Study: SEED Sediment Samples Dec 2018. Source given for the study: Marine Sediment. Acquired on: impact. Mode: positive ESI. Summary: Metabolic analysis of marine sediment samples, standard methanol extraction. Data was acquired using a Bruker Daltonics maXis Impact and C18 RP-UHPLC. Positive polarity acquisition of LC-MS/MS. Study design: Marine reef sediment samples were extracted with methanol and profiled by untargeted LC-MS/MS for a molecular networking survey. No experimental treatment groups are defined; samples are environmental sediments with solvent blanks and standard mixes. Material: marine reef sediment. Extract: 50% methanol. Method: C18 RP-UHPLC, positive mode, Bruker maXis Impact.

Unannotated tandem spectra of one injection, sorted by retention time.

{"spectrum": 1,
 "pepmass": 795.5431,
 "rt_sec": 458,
 "msms": [[794.4707,1],[794.9812,1],[795.5439,100]]}

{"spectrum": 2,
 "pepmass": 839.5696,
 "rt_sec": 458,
 "msms": [[158.9624,3],[226.9509,8],[430.9145,2],[839.5693,100]]}

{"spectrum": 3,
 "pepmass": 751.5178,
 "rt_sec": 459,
 "msms": [[226.9536,1],[751.5178,100]]}

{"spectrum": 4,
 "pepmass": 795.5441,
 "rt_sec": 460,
 "msms": [[158.9637,1],[200.9519,2],[795.5425,100]]}

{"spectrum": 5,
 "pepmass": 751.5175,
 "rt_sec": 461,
 "msms": [[216.9214,1],[226.9507,2],[751.5178,100]]}

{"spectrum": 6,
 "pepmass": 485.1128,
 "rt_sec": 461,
 "msms": [[80.9491,3],[311.2896,3],[485.1124,100]]}

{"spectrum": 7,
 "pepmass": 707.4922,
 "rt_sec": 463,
 "msms": [[707.4923,100]]}

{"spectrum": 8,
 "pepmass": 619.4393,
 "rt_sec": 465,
 "msms": [[331.9548,1],[393.9713,3],[413.9777,2],[415.9748,2],[455.9911,2],[475.9946,2],[477.9891,4],[540.0067,12],[558.0143,4],[619.4388,100]]}

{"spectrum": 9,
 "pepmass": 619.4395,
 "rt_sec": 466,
 "msms": [[331.9547,2],[393.9711,2],[413.9760,1],[415.9720,1],[455.9853,2],[475.9963,2],[477.9886,3],[540.0058,10],[558.0168,4],[619.4395,100]]}

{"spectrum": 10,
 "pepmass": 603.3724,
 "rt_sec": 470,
 "msms": [[158.9629,4],[200.9483,6],[216.9254,5],[307.2633,3],[603.3719,100]]}

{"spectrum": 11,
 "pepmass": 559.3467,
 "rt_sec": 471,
 "msms": [[158.9637,1],[216.9219,2],[307.2606,1],[559.3463,100]]}

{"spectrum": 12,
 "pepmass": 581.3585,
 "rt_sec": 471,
 "msms": [[128.9519,4],[200.9536,6],[578.4221,4],[581.3600,100]]}

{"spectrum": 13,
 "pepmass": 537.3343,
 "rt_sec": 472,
 "msms": [[90.9777,1],[200.9526,1],[262.9229,2],[308.2734,1],[537.3325,100]]}

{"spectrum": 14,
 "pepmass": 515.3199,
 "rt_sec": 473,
 "msms": [[128.9528,2],[515.3191,100]]}

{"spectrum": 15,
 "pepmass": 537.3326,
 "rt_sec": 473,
 "msms": [[90.9778,3],[200.9528,7],[216.9222,3],[537.3337,100]]}

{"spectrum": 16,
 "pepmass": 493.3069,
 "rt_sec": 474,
 "msms": [[493.3071,100]]}

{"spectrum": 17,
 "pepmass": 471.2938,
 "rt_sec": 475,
 "msms": [[200.9525,15],[226.9502,8],[471.2928,100]]}

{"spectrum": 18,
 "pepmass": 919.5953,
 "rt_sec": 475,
 "msms": [[140.0683,1],[158.9650,1],[226.9514,1],[310.9279,1],[919.5973,100]]}

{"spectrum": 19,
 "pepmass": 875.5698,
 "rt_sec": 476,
 "msms": [[200.9517,1],[216.9300,1],[226.9509,1],[264.9287,1],[872.0291,1],[875.5703,100]]}

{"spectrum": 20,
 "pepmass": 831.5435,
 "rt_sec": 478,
 "msms": [[158.9650,1],[216.9217,1],[226.9524,2],[362.9267,1],[420.8960,1],[430.9126,1],[818.8290,1],[831.5422,100]]}

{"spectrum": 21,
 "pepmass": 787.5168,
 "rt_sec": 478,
 "msms": [[174.9528,1],[200.9501,1],[226.9512,1],[310.9267,1],[787.5172,100]]}

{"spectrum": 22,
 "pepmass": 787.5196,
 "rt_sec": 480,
 "msms": [[90.9764,2],[200.9571,3],[226.9515,5],[310.9277,3],[378.9131,3],[787.5193,100]]}

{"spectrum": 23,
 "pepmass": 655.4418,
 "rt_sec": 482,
 "msms": [[158.9625,1],[591.3671,1],[655.4406,100]]}

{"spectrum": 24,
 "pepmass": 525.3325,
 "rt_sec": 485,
 "msms": [[283.2619,6],[523.3588,46],[525.3304,100]]}

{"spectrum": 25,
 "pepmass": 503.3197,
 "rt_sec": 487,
 "msms": [[128.9578,4],[283.2644,4],[501.3809,7],[503.3175,100]]}

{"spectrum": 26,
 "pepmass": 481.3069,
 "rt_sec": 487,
 "msms": [[90.9757,3],[158.9655,5],[283.2592,4],[479.3294,7],[481.3053,100]]}

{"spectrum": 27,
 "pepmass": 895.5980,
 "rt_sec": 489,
 "msms": [[158.9645,1],[200.9540,1],[226.9507,3],[362.9247,1],[420.9060,1],[430.9086,1],[488.8919,2],[895.5953,100]]}

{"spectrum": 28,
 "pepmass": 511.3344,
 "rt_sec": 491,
 "msms": [[128.9585,6],[283.2633,10],[511.3349,100]]}

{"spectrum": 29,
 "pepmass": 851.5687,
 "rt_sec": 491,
 "msms": [[158.9634,2],[200.9520,2],[226.9531,3],[310.9198,1],[378.9145,3],[446.9010,1],[851.5697,100]]}

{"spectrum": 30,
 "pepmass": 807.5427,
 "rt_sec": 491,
 "msms": [[90.9776,1],[158.9628,2],[200.9484,1],[226.9509,1],[284.2655,1],[336.9299,1],[807.5447,100]]}

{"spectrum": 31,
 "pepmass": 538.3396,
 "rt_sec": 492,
 "msms": [[200.9520,9],[216.9199,2],[309.2743,3],[336.9269,1],[538.3394,100]]}

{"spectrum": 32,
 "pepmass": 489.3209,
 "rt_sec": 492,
 "msms": [[158.9656,9],[216.9215,6],[489.3217,100]]}

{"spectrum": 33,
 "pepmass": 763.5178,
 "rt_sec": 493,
 "msms": [[158.9661,1],[216.9236,1],[226.9527,2],[763.5176,100]]}

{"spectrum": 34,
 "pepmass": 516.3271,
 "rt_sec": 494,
 "msms": [[128.9541,2],[309.2763,3],[516.3267,100]]}

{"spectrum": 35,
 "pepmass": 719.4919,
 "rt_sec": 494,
 "msms": [[90.9771,1],[174.9562,1],[200.9498,1],[226.9512,1],[310.9276,1],[378.9113,1],[719.4915,100]]}

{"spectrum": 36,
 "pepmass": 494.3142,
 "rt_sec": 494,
 "msms": [[158.9644,2],[309.2774,5],[494.3131,100]]}

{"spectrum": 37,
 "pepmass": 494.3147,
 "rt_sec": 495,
 "msms": [[90.9768,8],[158.9631,7],[309.2800,5],[494.3148,100]]}

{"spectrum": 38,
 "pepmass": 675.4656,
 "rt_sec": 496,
 "msms": [[200.9512,12],[216.9236,4],[226.9514,3],[336.9272,5],[675.4663,100]]}

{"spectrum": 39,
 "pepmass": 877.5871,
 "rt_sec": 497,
 "msms": [[158.9637,1],[200.9513,1],[226.9525,1],[336.9247,1],[877.5864,100]]}

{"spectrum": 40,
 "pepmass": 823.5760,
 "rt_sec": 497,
 "msms": [[158.9624,1],[216.9284,1],[218.9208,1],[226.9499,2],[309.2815,1],[823.5760,100]]}

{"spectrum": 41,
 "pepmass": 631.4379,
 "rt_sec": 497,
 "msms": [[158.9595,4],[226.9489,10],[301.2118,10],[302.2133,4],[631.4391,100]]}

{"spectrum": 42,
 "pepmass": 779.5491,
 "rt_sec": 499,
 "msms": [[309.2783,1],[437.1863,1],[779.5494,100]]}

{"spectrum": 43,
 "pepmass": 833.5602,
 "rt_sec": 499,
 "msms": [[226.9534,4],[301.2109,1],[831.5277,1],[833.5618,100]]}

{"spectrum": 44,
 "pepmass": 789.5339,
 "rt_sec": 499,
 "msms": [[310.9273,1],[378.9186,1],[789.5339,100]]}

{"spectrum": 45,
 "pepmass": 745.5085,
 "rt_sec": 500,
 "msms": [[200.9539,2],[226.9539,1],[336.9273,1],[745.5081,100]]}

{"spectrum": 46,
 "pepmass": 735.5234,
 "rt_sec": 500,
 "msms": [[200.9518,1],[309.2798,1],[401.2994,1],[735.5232,100]]}

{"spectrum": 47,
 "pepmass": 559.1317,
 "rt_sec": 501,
 "msms": [[158.9631,2],[216.9265,3],[226.9516,3],[559.1315,100]]}

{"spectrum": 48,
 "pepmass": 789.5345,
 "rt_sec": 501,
 "msms": [[128.9535,6],[200.9498,16],[216.9234,11],[226.9556,13],[310.9248,7],[378.9213,12],[446.9015,7],[514.8839,7],[788.0117,7],[789.5315,100]]}

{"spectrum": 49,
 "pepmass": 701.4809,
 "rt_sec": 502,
 "msms": [[158.9622,1],[226.9522,2],[701.4819,100]]}

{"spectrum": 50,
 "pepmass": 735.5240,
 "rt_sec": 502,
 "msms": [[158.9635,2],[190.9238,2],[200.9521,6],[216.9209,4],[226.9534,4],[336.9266,3],[735.5233,100]]}

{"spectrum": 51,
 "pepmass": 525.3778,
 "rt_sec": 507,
 "msms": [[522.5932,11],[525.3754,100]]}

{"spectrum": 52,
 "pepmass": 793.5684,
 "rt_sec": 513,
 "msms": [[158.9621,7],[200.9538,6],[226.9525,17],[437.1967,9],[793.5632,100]]}

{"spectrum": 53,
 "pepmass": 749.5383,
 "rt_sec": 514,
 "msms": [[90.9753,3],[140.0678,2],[158.9657,3],[200.9536,4],[216.9194,6],[226.9519,8],[747.4839,4],[749.5387,100]]}

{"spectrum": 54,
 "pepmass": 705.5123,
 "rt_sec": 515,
 "msms": [[90.9764,2],[158.9677,4],[200.9572,2],[226.9530,15],[705.5144,100]]}

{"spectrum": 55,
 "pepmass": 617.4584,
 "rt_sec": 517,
 "msms": [[331.9568,2],[393.9740,5],[413.9765,2],[455.9888,3],[475.9943,5],[477.9888,7],[540.0052,18],[558.0190,6],[583.8727,2],[617.4608,100]]}

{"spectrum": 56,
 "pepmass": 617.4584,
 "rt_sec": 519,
 "msms": [[331.9545,11],[393.9685,11],[413.9743,8],[415.9710,7],[455.9897,10],[475.9940,14],[477.9889,22],[540.0054,63],[558.0161,19],[617.4595,100]]}

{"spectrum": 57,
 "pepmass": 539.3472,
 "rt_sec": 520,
 "msms": [[158.9601,6],[200.9523,45],[226.9544,8],[311.2923,4],[539.3480,100]]}

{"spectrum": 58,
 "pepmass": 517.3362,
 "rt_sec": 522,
 "msms": [[128.9541,9],[184.8885,6],[515.3787,6],[517.3347,100]]}

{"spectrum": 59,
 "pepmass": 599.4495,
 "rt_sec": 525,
 "msms": [[158.9622,3],[190.9222,2],[200.9530,13],[226.9531,2],[312.3246,3],[326.8913,2],[596.5868,2],[597.4112,2],[599.4493,100]]}

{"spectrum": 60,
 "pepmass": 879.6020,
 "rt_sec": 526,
 "msms": [[90.9765,3],[158.9663,7],[200.9500,9],[226.9506,14],[336.9290,4],[368.8864,2],[472.9149,2],[879.6018,100]]}
